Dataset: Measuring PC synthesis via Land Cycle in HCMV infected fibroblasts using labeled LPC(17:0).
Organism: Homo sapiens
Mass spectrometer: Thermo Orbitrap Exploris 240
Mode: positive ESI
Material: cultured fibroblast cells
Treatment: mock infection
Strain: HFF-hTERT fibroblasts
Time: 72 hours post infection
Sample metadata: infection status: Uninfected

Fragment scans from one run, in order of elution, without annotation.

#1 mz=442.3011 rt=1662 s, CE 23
mz 78.0590 intensity 4; mz 186.8478 intensity 4; mz 190.0707 intensity 4; mz 202.0777 intensity 23; mz 203.0816 intensity 5; mz 215.0686 intensity 4; mz 285.6937 intensity 4; mz 386.9342 intensity 5; mz 424.1789 intensity 6; mz 442.3003 intensity 100

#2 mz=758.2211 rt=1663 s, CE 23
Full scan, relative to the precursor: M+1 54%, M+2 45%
mz 80.9480 intensity 8; mz 149.0443 intensity 8; mz 167.0556 intensity 7; mz 184.0736 intensity 14; mz 221.0844 intensity 23; mz 225.0428 intensity 9; mz 228.9622 intensity 5; mz 239.0953 intensity 19; mz 281.0507 intensity 39; mz 295.1039 intensity 10; mz 299.0615 intensity 100; mz 341.0178 intensity 9; mz 355.0698 intensity 35; mz 359.0281 intensity 40; mz 369.1213 intensity 6; mz 415.0359 intensity 42; mz 429.0883 intensity 65; mz 503.1074 intensity 49

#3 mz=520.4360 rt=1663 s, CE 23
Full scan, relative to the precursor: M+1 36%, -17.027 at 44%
mz 72.8967 intensity 44; mz 78.8089 intensity 48; mz 140.3125 intensity 48; mz 161.6477 intensity 41; mz 172.3831 intensity 48; mz 195.6445 intensity 45; mz 202.0658 intensity 100; mz 335.8140 intensity 50

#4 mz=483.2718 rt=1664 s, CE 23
mz 133.0863 intensity 64; mz 228.9570 intensity 61; mz 228.9691 intensity 100; mz 229.8251 intensity 55; mz 254.7659 intensity 63; mz 270.7162 intensity 60; mz 308.1950 intensity 56; mz 467.3593 intensity 92

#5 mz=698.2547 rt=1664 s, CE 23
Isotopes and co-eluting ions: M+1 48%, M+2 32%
mz 82.9938 intensity 41; mz 127.1130 intensity 51; mz 170.9942 intensity 53; mz 180.0934 intensity 43; mz 202.0659 intensity 100; mz 202.7870 intensity 48; mz 339.9700 intensity 49; mz 369.1203 intensity 53; mz 439.3824 intensity 47

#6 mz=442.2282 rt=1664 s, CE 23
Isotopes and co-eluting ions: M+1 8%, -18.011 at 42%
mz 58.9325 intensity 3; mz 95.9635 intensity 3; mz 151.8806 intensity 4; mz 152.0821 intensity 3; mz 159.8620 intensity 3; mz 216.1266 intensity 4; mz 228.9605 intensity 6; mz 228.9726 intensity 3; mz 232.2214 intensity 4; mz 426.1823 intensity 3; mz 442.2278 intensity 100

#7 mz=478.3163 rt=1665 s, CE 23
mz 63.0648 intensity 60; mz 142.9786 intensity 60; mz 228.9638 intensity 100; mz 371.3674 intensity 68; mz 388.0423 intensity 67

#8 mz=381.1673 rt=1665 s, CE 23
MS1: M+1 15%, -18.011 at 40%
mz 119.9403 intensity 2; mz 135.1591 intensity 2; mz 154.9203 intensity 2; mz 198.1684 intensity 2; mz 213.0604 intensity 2; mz 381.1671 intensity 100

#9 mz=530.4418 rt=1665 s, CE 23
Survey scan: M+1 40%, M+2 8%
mz 59.0311 intensity 64; mz 108.9745 intensity 74; mz 173.0361 intensity 74; mz 175.9358 intensity 74; mz 200.2025 intensity 68; mz 228.9692 intensity 100; mz 491.7394 intensity 79

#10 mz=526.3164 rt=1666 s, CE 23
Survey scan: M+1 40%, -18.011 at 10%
mz 67.0903 intensity 75; mz 87.9641 intensity 82; mz 229.1826 intensity 76; mz 441.2266 intensity 96; mz 489.8903 intensity 100

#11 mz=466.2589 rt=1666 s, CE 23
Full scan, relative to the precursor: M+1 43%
mz 130.8615 intensity 86; mz 253.9615 intensity 88; mz 397.9110 intensity 100

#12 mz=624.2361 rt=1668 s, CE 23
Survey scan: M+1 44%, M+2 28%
mz 76.1681 intensity 84; mz 109.6267 intensity 80; mz 130.3794 intensity 76; mz 150.6864 intensity 70; mz 164.4797 intensity 87; mz 196.7995 intensity 78; mz 228.9615 intensity 100

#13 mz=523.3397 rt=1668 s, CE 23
mz 61.8242 intensity 83; mz 81.3996 intensity 82; mz 104.5791 intensity 80; mz 107.6202 intensity 100; mz 120.4113 intensity 81; mz 137.9250 intensity 80; mz 166.5164 intensity 79; mz 171.0026 intensity 83; mz 185.2982 intensity 90; mz 264.1635 intensity 87; mz 317.6234 intensity 85

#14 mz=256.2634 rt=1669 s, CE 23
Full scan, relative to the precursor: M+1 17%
mz 256.2631 intensity 100

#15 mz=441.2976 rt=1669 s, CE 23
mz 86.0868 intensity 2; mz 189.0397 intensity 3; mz 190.0825 intensity 2; mz 212.9536 intensity 2; mz 214.1365 intensity 2; mz 228.9676 intensity 3; mz 319.1181 intensity 2; mz 441.2969 intensity 100

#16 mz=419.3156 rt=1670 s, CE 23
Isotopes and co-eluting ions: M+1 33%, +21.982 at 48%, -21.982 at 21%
mz 96.0322 intensity 65; mz 122.0511 intensity 55; mz 172.0667 intensity 62; mz 228.9631 intensity 100; mz 282.2234 intensity 57; mz 295.3567 intensity 50; mz 334.7665 intensity 55; mz 356.1404 intensity 57

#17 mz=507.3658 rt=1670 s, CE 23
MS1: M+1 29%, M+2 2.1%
mz 74.9100 intensity 1; mz 103.8797 intensity 1; mz 228.9703 intensity 2; mz 255.0419 intensity 1; mz 507.3652 intensity 100

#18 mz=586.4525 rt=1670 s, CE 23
mz 89.0598 intensity 62; mz 133.0861 intensity 59; mz 202.0893 intensity 100; mz 214.8730 intensity 52; mz 452.9357 intensity 53; mz 454.1983 intensity 52; mz 467.5704 intensity 58; mz 558.3367 intensity 55

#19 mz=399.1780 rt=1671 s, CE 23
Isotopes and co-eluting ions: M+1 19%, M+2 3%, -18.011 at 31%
mz 69.9600 intensity 1; mz 100.9383 intensity 1; mz 116.1066 intensity 1; mz 122.1402 intensity 1; mz 125.0267 intensity 1; mz 134.1172 intensity 1; mz 140.1852 intensity 1; mz 228.9661 intensity 2; mz 399.1776 intensity 100

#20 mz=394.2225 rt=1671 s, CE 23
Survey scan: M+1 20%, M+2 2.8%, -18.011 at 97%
mz 88.9783 intensity 100; mz 130.0876 intensity 82; mz 228.9603 intensity 95; mz 235.1522 intensity 98; mz 349.9617 intensity 77

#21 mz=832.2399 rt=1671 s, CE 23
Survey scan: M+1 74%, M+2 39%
mz 91.8875 intensity 9; mz 202.0892 intensity 15; mz 221.0847 intensity 18; mz 228.9665 intensity 12; mz 239.0947 intensity 11; mz 252.8963 intensity 9; mz 281.0511 intensity 14; mz 295.1038 intensity 12; mz 299.0621 intensity 31; mz 355.0695 intensity 100; mz 415.0395 intensity 17; mz 429.0882 intensity 26; mz 437.4850 intensity 9

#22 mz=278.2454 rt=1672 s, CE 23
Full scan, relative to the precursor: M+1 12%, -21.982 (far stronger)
mz 151.0356 intensity 25; mz 228.9651 intensity 69; mz 232.2656 intensity 28; mz 256.1992 intensity 25; mz 278.2455 intensity 100

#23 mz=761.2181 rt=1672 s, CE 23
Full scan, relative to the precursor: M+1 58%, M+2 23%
mz 184.0733 intensity 100; mz 218.1618 intensity 14; mz 282.0514 intensity 14; mz 293.2986 intensity 13; mz 299.0624 intensity 37; mz 356.0732 intensity 14; mz 358.0673 intensity 12; mz 361.0254 intensity 13; mz 377.7597 intensity 11; mz 430.5271 intensity 13; mz 505.1071 intensity 27; mz 593.0037 intensity 14; mz 634.3716 intensity 12

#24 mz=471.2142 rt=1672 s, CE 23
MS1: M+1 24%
mz 53.0511 intensity 8; mz 73.8746 intensity 7; mz 94.8710 intensity 7; mz 110.8764 intensity 7; mz 147.0852 intensity 9; mz 202.0894 intensity 15; mz 239.2351 intensity 7; mz 309.9470 intensity 9; mz 471.2143 intensity 100

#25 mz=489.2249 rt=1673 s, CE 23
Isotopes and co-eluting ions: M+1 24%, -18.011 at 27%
mz 52.0797 intensity 2; mz 57.0357 intensity 3; mz 57.0687 intensity 3; mz 202.0892 intensity 4; mz 400.9889 intensity 3; mz 433.2513 intensity 4; mz 489.2252 intensity 100

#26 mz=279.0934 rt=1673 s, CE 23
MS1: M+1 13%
mz 53.9250 intensity 4; mz 72.0419 intensity 4; mz 155.8643 intensity 4; mz 228.9610 intensity 6; mz 228.9741 intensity 5; mz 253.0992 intensity 4; mz 279.0932 intensity 100

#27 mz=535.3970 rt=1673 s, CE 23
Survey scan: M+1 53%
mz 60.0812 intensity 6; mz 145.1545 intensity 8; mz 228.9672 intensity 15; mz 535.3962 intensity 100

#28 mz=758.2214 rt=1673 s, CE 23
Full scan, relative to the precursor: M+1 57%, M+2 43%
mz 149.0451 intensity 11; mz 167.0561 intensity 6; mz 184.0731 intensity 4; mz 221.0848 intensity 14; mz 225.0431 intensity 17; mz 228.9569 intensity 5; mz 228.9696 intensity 6; mz 239.0950 intensity 21; mz 281.0511 intensity 31; mz 295.1035 intensity 6; mz 299.0616 intensity 100; mz 341.0177 intensity 7; mz 355.0699 intensity 41; mz 359.0280 intensity 33; mz 415.0368 intensity 40; mz 429.0886 intensity 44; mz 503.1082 intensity 44; mz 758.2239 intensity 5

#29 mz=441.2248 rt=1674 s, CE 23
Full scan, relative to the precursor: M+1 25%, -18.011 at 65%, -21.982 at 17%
mz 159.1161 intensity 2; mz 173.8832 intensity 2; mz 441.2243 intensity 100

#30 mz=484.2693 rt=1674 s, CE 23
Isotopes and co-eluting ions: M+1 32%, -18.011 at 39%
mz 106.0230 intensity 21; mz 342.0458 intensity 17; mz 347.8035 intensity 18; mz 484.2743 intensity 100

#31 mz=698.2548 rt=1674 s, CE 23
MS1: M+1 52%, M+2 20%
mz 87.9680 intensity 60; mz 88.9782 intensity 77; mz 100.9908 intensity 62; mz 228.9626 intensity 100; mz 239.0949 intensity 64; mz 369.1242 intensity 93; mz 465.7102 intensity 61; mz 553.5611 intensity 74

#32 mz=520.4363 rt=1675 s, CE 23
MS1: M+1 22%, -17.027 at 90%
mz 88.9781 intensity 100; mz 228.9618 intensity 61; mz 310.8656 intensity 62; mz 325.1328 intensity 71; mz 459.9055 intensity 75

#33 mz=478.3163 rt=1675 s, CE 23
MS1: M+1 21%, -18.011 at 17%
mz 94.1181 intensity 73; mz 106.0743 intensity 69; mz 228.9608 intensity 100; mz 229.0636 intensity 62; mz 259.9328 intensity 63; mz 437.8669 intensity 71; mz 465.1608 intensity 66

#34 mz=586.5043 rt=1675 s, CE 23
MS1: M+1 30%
mz 131.9916 intensity 51; mz 161.1368 intensity 45; mz 202.0892 intensity 100; mz 253.9132 intensity 53; mz 321.3404 intensity 51; mz 360.8706 intensity 47; mz 425.8982 intensity 47

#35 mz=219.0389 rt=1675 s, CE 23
mz 70.0423 intensity 10; mz 88.9783 intensity 15; mz 115.8590 intensity 11; mz 120.8448 intensity 10; mz 202.0777 intensity 73; mz 219.0386 intensity 100

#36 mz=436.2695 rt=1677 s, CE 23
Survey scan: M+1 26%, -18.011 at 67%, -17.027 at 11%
mz 84.0867 intensity 19; mz 91.0335 intensity 22; mz 108.1490 intensity 22; mz 140.1102 intensity 23; mz 202.0780 intensity 100; mz 228.9659 intensity 46; mz 323.3159 intensity 22

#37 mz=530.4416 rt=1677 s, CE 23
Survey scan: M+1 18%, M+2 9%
mz 88.9781 intensity 16; mz 94.9796 intensity 12; mz 97.1135 intensity 15; mz 104.0266 intensity 18; mz 150.9352 intensity 13; mz 202.0773 intensity 100; mz 228.9607 intensity 18; mz 243.8133 intensity 17; mz 275.9817 intensity 14; mz 372.3314 intensity 14; mz 408.0423 intensity 14

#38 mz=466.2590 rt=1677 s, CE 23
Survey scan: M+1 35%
mz 73.8960 intensity 19; mz 116.0007 intensity 19; mz 172.7898 intensity 17; mz 202.0774 intensity 100; mz 228.9688 intensity 45; mz 428.7043 intensity 18

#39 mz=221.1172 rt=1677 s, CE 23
mz 54.0133 intensity 5; mz 70.9593 intensity 6; mz 90.9768 intensity 18; mz 165.0547 intensity 7; mz 202.0778 intensity 33; mz 221.1171 intensity 100

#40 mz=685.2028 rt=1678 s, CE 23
mz 101.9259 intensity 15; mz 111.0868 intensity 16; mz 146.0098 intensity 18; mz 199.8397 intensity 17; mz 202.0777 intensity 100; mz 228.9651 intensity 18; mz 355.0688 intensity 15; mz 357.0679 intensity 18; mz 361.0300 intensity 19; mz 402.1793 intensity 15; mz 430.0904 intensity 42; mz 431.0868 intensity 45; mz 432.0876 intensity 54; mz 594.2588 intensity 16

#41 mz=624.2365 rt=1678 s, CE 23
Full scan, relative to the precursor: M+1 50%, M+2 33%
mz 104.0484 intensity 82; mz 115.0431 intensity 73; mz 118.0090 intensity 68; mz 140.8804 intensity 70; mz 178.0151 intensity 71; mz 228.9640 intensity 100; mz 284.1734 intensity 77; mz 360.2493 intensity 69; mz 554.2162 intensity 66

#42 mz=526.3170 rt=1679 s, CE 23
mz 77.9705 intensity 46; mz 149.0921 intensity 46; mz 228.9647 intensity 100; mz 284.1108 intensity 52

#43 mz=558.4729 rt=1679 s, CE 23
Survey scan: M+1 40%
mz 84.8780 intensity 92; mz 96.0854 intensity 100; mz 154.0137 intensity 79; mz 169.8192 intensity 90; mz 213.7862 intensity 81; mz 222.1757 intensity 80; mz 228.9597 intensity 93; mz 359.8473 intensity 98; mz 500.7947 intensity 93; mz 504.7373 intensity 90; mz 548.0783 intensity 87

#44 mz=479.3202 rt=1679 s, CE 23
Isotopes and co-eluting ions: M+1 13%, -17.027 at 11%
mz 87.9085 intensity 76; mz 142.0439 intensity 81; mz 153.8812 intensity 91; mz 157.9479 intensity 100; mz 203.2238 intensity 87; mz 246.2866 intensity 94; mz 464.6537 intensity 99

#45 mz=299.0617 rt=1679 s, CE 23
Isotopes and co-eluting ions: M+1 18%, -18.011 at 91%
mz 52.9369 intensity 85; mz 61.9725 intensity 72; mz 103.0846 intensity 77; mz 225.1274 intensity 100; mz 244.9881 intensity 73

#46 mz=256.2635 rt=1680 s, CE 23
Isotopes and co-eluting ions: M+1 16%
mz 256.2632 intensity 100

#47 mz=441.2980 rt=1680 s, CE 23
mz 52.0299 intensity 12; mz 55.9227 intensity 13; mz 58.0140 intensity 13; mz 78.0407 intensity 14; mz 85.0436 intensity 14; mz 113.1175 intensity 11; mz 141.0752 intensity 12; mz 209.0387 intensity 12; mz 228.9662 intensity 16; mz 302.1165 intensity 16; mz 339.0391 intensity 12; mz 441.2966 intensity 100

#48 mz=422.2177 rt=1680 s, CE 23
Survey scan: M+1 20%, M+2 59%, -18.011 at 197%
mz 60.8869 intensity 100; mz 98.0058 intensity 90; mz 129.9693 intensity 89; mz 248.7374 intensity 92; mz 280.1264 intensity 85

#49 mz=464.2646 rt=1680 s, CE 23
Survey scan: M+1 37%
mz 166.8559 intensity 68; mz 194.8007 intensity 71; mz 228.9590 intensity 79; mz 228.9715 intensity 100; mz 269.1447 intensity 83; mz 353.2354 intensity 79; mz 426.1722 intensity 71

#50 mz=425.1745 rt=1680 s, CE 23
mz 96.1135 intensity 16; mz 162.8898 intensity 18; mz 243.9742 intensity 16; mz 251.2104 intensity 18; mz 289.2102 intensity 15; mz 425.1749 intensity 100

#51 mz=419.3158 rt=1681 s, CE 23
mz 88.9783 intensity 70; mz 90.0324 intensity 79; mz 100.0097 intensity 62; mz 200.0919 intensity 76; mz 228.9719 intensity 100; mz 248.8762 intensity 79; mz 379.0287 intensity 80

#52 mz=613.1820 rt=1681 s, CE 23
mz 154.1744 intensity 44; mz 168.8315 intensity 42; mz 356.0709 intensity 100; mz 357.0677 intensity 53; mz 358.0668 intensity 54; mz 501.5435 intensity 39

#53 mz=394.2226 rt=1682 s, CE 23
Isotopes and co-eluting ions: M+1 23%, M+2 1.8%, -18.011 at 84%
mz 163.1955 intensity 65; mz 166.0751 intensity 61; mz 173.8038 intensity 63; mz 176.2092 intensity 71; mz 202.0893 intensity 100; mz 357.7859 intensity 71

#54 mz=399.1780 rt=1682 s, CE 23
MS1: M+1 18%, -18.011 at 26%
mz 217.0674 intensity 1; mz 228.9668 intensity 2; mz 351.9347 intensity 1; mz 383.0392 intensity 1; mz 399.1777 intensity 100

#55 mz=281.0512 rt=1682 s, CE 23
mz 126.0606 intensity 40; mz 202.0893 intensity 54; mz 281.0513 intensity 100

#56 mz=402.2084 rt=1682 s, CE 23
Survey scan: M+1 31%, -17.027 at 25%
mz 69.9646 intensity 80; mz 86.4838 intensity 77; mz 95.6927 intensity 82; mz 97.6654 intensity 83; mz 110.9961 intensity 100; mz 122.2092 intensity 92; mz 174.6114 intensity 96; mz 193.2818 intensity 81; mz 205.7317 intensity 92; mz 225.2920 intensity 79

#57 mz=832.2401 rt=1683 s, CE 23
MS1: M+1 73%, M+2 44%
mz 104.0010 intensity 9; mz 116.9380 intensity 9; mz 221.0844 intensity 19; mz 228.9687 intensity 21; mz 280.7920 intensity 10; mz 281.0517 intensity 20; mz 299.0623 intensity 26; mz 300.7002 intensity 8; mz 316.2344 intensity 9; mz 355.0699 intensity 100; mz 359.0284 intensity 11; mz 429.0880 intensity 13

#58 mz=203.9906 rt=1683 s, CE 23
mz 136.1500 intensity 15; mz 146.8968 intensity 16; mz 203.9907 intensity 100

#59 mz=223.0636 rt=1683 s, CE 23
mz 180.8088 intensity 21; mz 223.0635 intensity 100

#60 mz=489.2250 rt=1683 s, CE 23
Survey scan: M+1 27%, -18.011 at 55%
mz 86.0015 intensity 5; mz 93.0402 intensity 5; mz 142.1570 intensity 5; mz 191.9095 intensity 4; mz 202.0660 intensity 10; mz 209.1839 intensity 5; mz 239.2509 intensity 4; mz 328.0981 intensity 4; mz 405.3502 intensity 4; mz 430.9797 intensity 7; mz 433.2519 intensity 6; mz 489.2255 intensity 100

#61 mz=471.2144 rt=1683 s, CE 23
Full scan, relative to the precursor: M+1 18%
mz 50.9914 intensity 12; mz 112.8848 intensity 13; mz 124.0713 intensity 13; mz 178.9353 intensity 14; mz 202.0894 intensity 22; mz 228.9620 intensity 21; mz 449.9243 intensity 13; mz 471.2141 intensity 100

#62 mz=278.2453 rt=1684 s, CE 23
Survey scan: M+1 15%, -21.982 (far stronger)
mz 94.9360 intensity 56; mz 96.9860 intensity 49; mz 117.0611 intensity 53; mz 151.0199 intensity 49; mz 202.0895 intensity 100

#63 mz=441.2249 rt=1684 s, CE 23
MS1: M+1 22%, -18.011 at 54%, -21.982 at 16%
mz 111.9585 intensity 3; mz 228.9682 intensity 5; mz 230.8309 intensity 3; mz 280.1068 intensity 3; mz 383.1510 intensity 3; mz 441.2246 intensity 100

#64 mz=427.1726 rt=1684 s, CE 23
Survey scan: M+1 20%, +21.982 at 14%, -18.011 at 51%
mz 183.9878 intensity 12; mz 274.0383 intensity 11; mz 275.7198 intensity 11; mz 385.1900 intensity 11; mz 427.1732 intensity 100

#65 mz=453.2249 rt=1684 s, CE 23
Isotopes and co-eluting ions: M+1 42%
mz 88.9780 intensity 29; mz 126.0938 intensity 24; mz 278.8134 intensity 22; mz 433.6660 intensity 28; mz 453.2246 intensity 100

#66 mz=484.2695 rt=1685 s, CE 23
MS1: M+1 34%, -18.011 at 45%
mz 78.0867 intensity 39; mz 116.9625 intensity 41; mz 183.8929 intensity 39; mz 197.0796 intensity 35; mz 202.0894 intensity 69; mz 228.9650 intensity 58; mz 435.4968 intensity 41; mz 484.2767 intensity 100

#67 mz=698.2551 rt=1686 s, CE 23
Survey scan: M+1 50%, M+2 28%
mz 88.9783 intensity 67; mz 188.8993 intensity 56; mz 228.9702 intensity 53; mz 239.0956 intensity 55; mz 295.1032 intensity 100; mz 350.1201 intensity 52; mz 458.7729 intensity 48

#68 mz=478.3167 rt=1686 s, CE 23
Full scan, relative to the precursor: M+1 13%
mz 87.9259 intensity 75; mz 323.7847 intensity 88; mz 415.1922 intensity 100; mz 428.9109 intensity 83; mz 446.1318 intensity 90

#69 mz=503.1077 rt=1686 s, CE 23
mz 63.0510 intensity 24; mz 64.9454 intensity 22; mz 84.8778 intensity 23; mz 128.1342 intensity 23; mz 139.8799 intensity 22; mz 196.1228 intensity 23; mz 202.0659 intensity 47; mz 281.0517 intensity 26; mz 291.8631 intensity 24; mz 299.0625 intensity 100; mz 341.1747 intensity 29; mz 350.4167 intensity 24; mz 415.0391 intensity 54; mz 465.4737 intensity 24

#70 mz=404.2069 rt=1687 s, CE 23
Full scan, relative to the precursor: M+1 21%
mz 80.9625 intensity 98; mz 87.9349 intensity 79; mz 153.8879 intensity 85; mz 249.0100 intensity 100

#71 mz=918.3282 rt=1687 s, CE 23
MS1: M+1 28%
mz 155.1226 intensity 48; mz 202.0890 intensity 100; mz 241.1923 intensity 60; mz 387.7164 intensity 49; mz 422.4214 intensity 55; mz 646.8001 intensity 53; mz 814.4011 intensity 52

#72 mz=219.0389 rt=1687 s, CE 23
mz 119.1552 intensity 11; mz 128.0013 intensity 13; mz 136.1795 intensity 11; mz 137.0175 intensity 11; mz 151.1394 intensity 12; mz 186.7900 intensity 13; mz 219.0388 intensity 100

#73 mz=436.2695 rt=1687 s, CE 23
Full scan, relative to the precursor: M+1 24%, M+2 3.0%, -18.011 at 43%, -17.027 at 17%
mz 88.0350 intensity 86; mz 139.9672 intensity 82; mz 171.1100 intensity 85; mz 202.1624 intensity 84; mz 274.1216 intensity 94; mz 302.0834 intensity 100; mz 377.8254 intensity 88; mz 404.9243 intensity 82; mz 421.6722 intensity 83

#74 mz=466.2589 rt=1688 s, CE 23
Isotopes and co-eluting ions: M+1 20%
mz 298.1707 intensity 100; mz 445.5409 intensity 92; mz 447.1111 intensity 82; mz 458.0082 intensity 94
